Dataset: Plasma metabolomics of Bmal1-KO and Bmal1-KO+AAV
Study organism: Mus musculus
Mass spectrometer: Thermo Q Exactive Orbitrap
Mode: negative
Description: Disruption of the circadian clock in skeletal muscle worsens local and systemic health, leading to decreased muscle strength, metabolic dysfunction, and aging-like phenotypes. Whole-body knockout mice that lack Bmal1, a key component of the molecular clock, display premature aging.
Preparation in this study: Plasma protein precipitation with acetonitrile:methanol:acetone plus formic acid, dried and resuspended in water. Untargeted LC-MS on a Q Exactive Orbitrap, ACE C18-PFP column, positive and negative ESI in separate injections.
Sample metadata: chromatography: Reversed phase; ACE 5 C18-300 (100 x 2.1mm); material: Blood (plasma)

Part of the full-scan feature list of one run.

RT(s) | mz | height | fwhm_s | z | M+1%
382 | 445.119 | 2.7e5 | 4 | - | -
382 | 368.033 | 1.7e5 | 6 | - | -
382 | 470.078 | 1.1e5 | 3 | 1 | 31
382 | 690.289 | 1.1e5 | 4 | 1 | 29
382 | 72.008 | 1.0e5 | 3 | - | -
382 | 329.150 | 1.8e5 | 3 | - | -
382 | 96.969 | 1.1e5 | 128 | - | -
382 | 163.850 | 1.5e5 | 3 | - | -
382 | 333.106 | 1.0e5 | 2 | - | -
383 | 159.066 | 2.1e5 | 4 | - | -
383 | 220.065 | 1.7e5 | 2 | - | -
383 | 148.048 | 1.4e5 | 3 | - | -
383 | 236.092 | 1.8e5 | 3 | - | -
383 | 300.046 | 7.2e5 | 6 | - | -
383 | 141.030 | 1.1e5 | 83 | - | -
383 | 164.289 | 1.6e5 | 4 | - | -
383 | 202.072 | 1.1e5 | 3 | - | -
383 | 310.001 | 1.1e5 | 7 | 1 | 15
384 | 187.061 | 2.1e5 | 2 | 1 | 10
384 | 434.156 | 8.0e5 | 2 | 1 | 21
384 | 269.077 | 4.6e5 | 2 | 1 | 12
384 | 137.035 | 4.0e5 | 2 | 1 | 8
384 | 90.027 | 1.4e5 | 14 | - | -
384 | 305.054 | 2.9e5 | 2 | 1 | 9
385 | 344.039 | 2.2e5 | 2 | 1 | 16
385 | 383.070 | 1.8e5 | 2 | 1 | 15
385 | 466.171 | 6.8e5 | 2 | 1 | 26
385 | 359.109 | 1.1e5 | 2 | 1 | 13
386 | 337.069 | 5.4e5 | 3 | 1 | 14
386 | 161.082 | 1.4e5 | 3 | 1 | 9
386 | 391.124 | 4.0e5 | 3 | 1 | 19
386 | 301.092 | 3.1e5 | 3 | 1 | 13
386 | 415.085 | 1.8e5 | 3 | 1 | 18
386 | 236.056 | 1.1e5 | 3 | 1 | 20
386 | 87.008 | 4.8e5 | 59 | - | -
386 | 186.077 | 2.2e5 | 3 | 1 | 9
387 | 229.046 | 3.5e5 | 3 | 1 | 11
387 | 362.085 | 2.4e5 | 3 | 1 | 17
387 | 141.019 | 1.8e5 | 3 | 1 | 7
387 | 408.090 | 1.4e5 | 3 | 1 | 20
387 | 90.027 | 1.1e5 | 2 | - | -
388 | 326.124 | 5.9e5 | 4 | 1 | 17
388 | 236.092 | 1.7e5 | 4 | 1 | 13
388 | 394.111 | 1.0e5 | 5 | - | -
388 | 210.077 | 2.3e5 | 2 | 1 | 11
389 | 90.027 | 1.0e5 | 1 | - | -
389 | 102.956 | 7.9e5 | 1 | - | -
389 | 215.032 | 3.9e5 | 1 | - | -
389 | 180.973 | 3.7e5 | 55 | - | -
389 | 104.953 | 2.7e5 | 1 | - | -
389 | 92.927 | 2.6e5 | 1 | - | -
389 | 128.959 | 2.5e5 | 1 | - | -
389 | 248.960 | 2.1e5 | 17 | - | -
389 | 94.925 | 1.7e5 | 1 | - | -
389 | 225.061 | 1.6e5 | 1 | - | -
389 | 222.030 | 1.5e5 | 1 | - | -
389 | 343.994 | 1.3e5 | 1 | - | -
389 | 164.927 | 1.3e5 | 1 | - | -
389 | 217.029 | 1.1e5 | 1 | - | -
389 | 146.983 | 1.0e5 | 15 | - | -
391 | 220.064 | 7.7e5 | 3 | 1 | 9
391 | 288.052 | 1.3e5 | 3 | 1 | 10
391 | 90.027 | 1.2e5 | 3 | - | -
391 | 257.077 | 5.6e5 | 3 | 1 | 10
392 | 303.083 | 1.6e5 | 3 | 1 | 14
392 | 285.061 | 3.5e5 | 3 | 1 | 14
392 | 154.998 | 1.8e5 | 3 | 1 | 7
392 | 159.066 | 1.7e5 | 3 | 1 | 7
393 | 315.072 | 6.1e5 | 3 | 1 | 15
393 | 301.056 | 1.5e5 | 2 | 1 | 15
393 | 202.018 | 7.1e5 | 3 | 1 | 8
394 | 175.061 | 1.1e5 | 3 | - | -
394 | 267.073 | 1.6e5 | 3 | 1 | 10
394 | 156.066 | 1.2e5 | 3 | 1 | 8
394 | 207.931 | 1.0e5 | 48 | - | -
394 | 190.928 | 4.2e5 | 2 | 1 | 4
394 | 146.938 | 4.0e5 | 2 | - | -
394 | 188.092 | 1.6e5 | 3 | 1 | 9
394 | 160.842 | 1.4e5 | 1 | - | -
394 | 162.839 | 1.4e5 | 2 | - | -
394 | 180.899 | 1.1e5 | 2 | - | -
394 | 292.086 | 1.0e5 | 3 | 1 | 14
396 | 201.038 | 1.2e5 | 14 | - | -
396 | 254.114 | 1.1e5 | 2 | 1 | 13
396 | 224.999 | 1.1e5 | 14 | - | -
396 | 157.012 | 4.5e5 | 19 | - | -
396 | 275.065 | 4.0e5 | 3 | 1 | 13
397 | 229.119 | 3.4e5 | 3 | 1 | 11
397 | 239.078 | 4.1e5 | 3 | 1 | 10
397 | 90.027 | 1.1e5 | 5 | - | -
397 | 226.069 | 1.1e5 | 3 | - | -
397 | 198.936 | 1.1e5 | 57 | - | -
398 | 172.040 | 3.1e5 | 4 | 1 | 21
399 | 159.066 | 3.6e5 | 3 | 1 | 9
399 | 187.061 | 1.5e5 | 3 | 1 | 8
399 | 90.027 | 1.1e5 | 2 | - | -
399 | 351.055 | 2.5e5 | 2 | 1 | 13
400 | 205.071 | 1.5e5 | 3 | 1 | 7
400 | 90.027 | 1.1e5 | 2 | - | -
401 | 347.097 | 1.0e5 | 3 | 1 | 14
401 | 303.083 | 6.6e5 | 3 | 1 | 12
401 | 371.070 | 1.8e5 | 2 | 1 | 14
401 | 301.092 | 1.6e5 | 2 | 1 | 16
401 | 213.051 | 3.8e5 | 4 | 1 | 9
401 | 169.062 | 3.2e5 | 4 | 1 | 9
401 | 293.054 | 1.6e5 | 3 | 1 | 13
401 | 347.110 | 1.0e5 | 2 | 1 | 14
402 | 287.034 | 4.0e5 | 3 | 1 | 11
402 | 264.000 | 2.3e5 | 3 | 1 | 9
402 | 311.122 | 1.3e5 | 3 | - | -
403 | 301.056 | 5.1e5 | 2 | 1 | 14
404 | 331.114 | 6.3e5 | 3 | 1 | 15
404 | 336.072 | 3.8e5 | 2 | 1 | 17
404 | 125.035 | 1.9e5 | 6 | - | -
404 | 460.193 | 5.3e5 | 2 | 1 | 23
404 | 355.075 | 4.4e5 | 3 | 1 | 14
404 | 354.078 | 2.5e5 | 3 | - | -
404 | 88.003 | 1.7e5 | 52 | - | -
404 | 330.116 | 1.5e5 | 3 | - | -
404 | 276.062 | 1.5e5 | 3 | - | -
404 | 90.027 | 1.1e5 | 6 | - | -
404 | 437.213 | 2.1e5 | 2 | 1 | 21
404 | 459.195 | 1.8e5 | 2 | - | -
404 | 214.072 | 1.6e5 | 3 | 1 | 11
404 | 161.082 | 1.4e5 | 3 | - | -
404 | 254.079 | 1.1e5 | 2 | 1 | 13
405 | 131.071 | 1.3e5 | 3 | - | -
405 | 424.136 | 1.1e5 | 2 | 1 | 22
405 | 149.024 | 5.3e5 | 5 | 1 | 8
405 | 138.056 | 3.3e5 | 2 | 1 | 6
405 | 283.068 | 2.1e5 | 2 | 1 | 13
406 | 250.033 | 2.7e5 | 3 | 1 | 10
406 | 298.104 | 2.9e5 | 3 | 1 | 13
406 | 219.077 | 2.4e5 | 3 | 1 | 11
406 | 222.096 | 1.7e5 | 3 | 1 | 14
406 | 143.035 | 1.4e5 | 5 | 1 | 6
407 | 281.089 | 2.2e5 | 2 | 1 | 12
407 | 265.082 | 1.2e5 | 3 | 1 | 13
407 | 296.099 | 3.9e5 | 4 | 1 | 13
408 | 342.082 | 8.4e5 | 3 | 1 | 16
408 | 338.088 | 4.1e5 | 2 | 1 | 19
408 | 294.084 | 3.0e5 | 2 | 1 | 14
408 | 248.078 | 1.6e5 | 2 | 1 | 11
409 | 176.986 | 1.2e5 | 4 | 1 | 7
409 | 167.035 | 1.2e5 | 3 | - | -
409 | 263.023 | 1.2e5 | 3 | 1 | 10
410 | 327.094 | 2.4e5 | 2 | 1 | 14
410 | 365.134 | 1.7e5 | 3 | 1 | 19
411 | 225.088 | 6.0e5 | 3 | 1 | 11
411 | 149.028 | 7.3e5 | 3 | 1 | 6
411 | 217.015 | 1.3e5 | 3 | - | -
413 | 158.082 | 5.2e5 | 3 | 1 | 9
413 | 324.093 | 2.5e5 | 3 | 1 | 11
413 | 90.027 | 1.1e5 | 6 | - | -
413 | 263.022 | 2.5e5 | 3 | 1 | 11
414 | 216.087 | 1.1e5 | 3 | 1 | 15
415 | 178.977 | 3.1e5 | 85 | - | -
415 | 144.066 | 2.3e5 | 4 | 1 | 7
415 | 322.102 | 1.2e5 | 4 | - | -
415 | 278.955 | 1.2e5 | 5 | 1 | 12
416 | 109.029 | 3.0e5 | 5 | - | -
416 | 284.088 | 5.0e5 | 2 | 1 | 11
416 | 267.098 | 3.5e5 | 2 | 1 | 13
416 | 256.973 | 2.5e5 | 5 | - | -
416 | 323.037 | 2.0e5 | 3 | 1 | 15
416 | 377.108 | 3.1e5 | 2 | 1 | 15
416 | 227.997 | 2.9e5 | 3 | 1 | 9
416 | 90.027 | 1.2e5 | 3 | - | -
417 | 279.108 | 1.1e5 | 3 | 1 | 11
417 | 292.086 | 1.4e5 | 2 | 1 | 14
418 | 201.033 | 2.0e5 | 3 | 1 | 10
418 | 233.012 | 1.5e5 | 3 | 1 | 9
418 | 167.035 | 1.1e5 | 3 | - | -
418 | 131.071 | 3.6e5 | 3 | 1 | 7
418 | 180.038 | 1.7e5 | 11 | - | -
418 | 386.120 | 1.1e5 | 2 | 1 | 18
419 | 247.022 | 1.8e5 | 14 | 1 | 15
419 | 107.050 | 1.7e5 | 11 | - | -
419 | 346.107 | 2.0e5 | 3 | 1 | 16
419 | 261.007 | 1.6e5 | 3 | 1 | 12
420 | 216.030 | 1.2e5 | 3 | 1 | 16
420 | 157.050 | 1.1e5 | 3 | 1 | 8
420 | 213.004 | 3.2e5 | 2 | 1 | 8
420 | 108.045 | 2.3e5 | 3 | 1 | 8
420 | 295.139 | 2.0e5 | 2 | 1 | 15
420 | 222.096 | 1.5e5 | 3 | 1 | 13
420 | 90.027 | 1.1e5 | 7 | - | -
421 | 220.022 | 2.2e5 | 3 | - | -
421 | 219.077 | 2.0e5 | 3 | 1 | 11
421 | 304.079 | 1.1e5 | 2 | 1 | 13
421 | 193.061 | 3.4e5 | 3 | 1 | 10
421 | 265.030 | 2.2e5 | 5 | 1 | 10
421 | 281.100 | 2.2e5 | 3 | 1 | 13
421 | 249.062 | 1.9e5 | 2 | 1 | 10
421 | 187.014 | 1.7e5 | 5 | 1 | 8
421 | 259.013 | 1.1e5 | 5 | - | -
422 | 241.069 | 1.5e5 | 5 | 1 | 10
422 | 345.082 | 1.0e5 | 3 | 1 | 16
423 | 180.899 | 1.8e5 | 1 | - | -
423 | 190.051 | 1.2e5 | 1 | 1 | 14
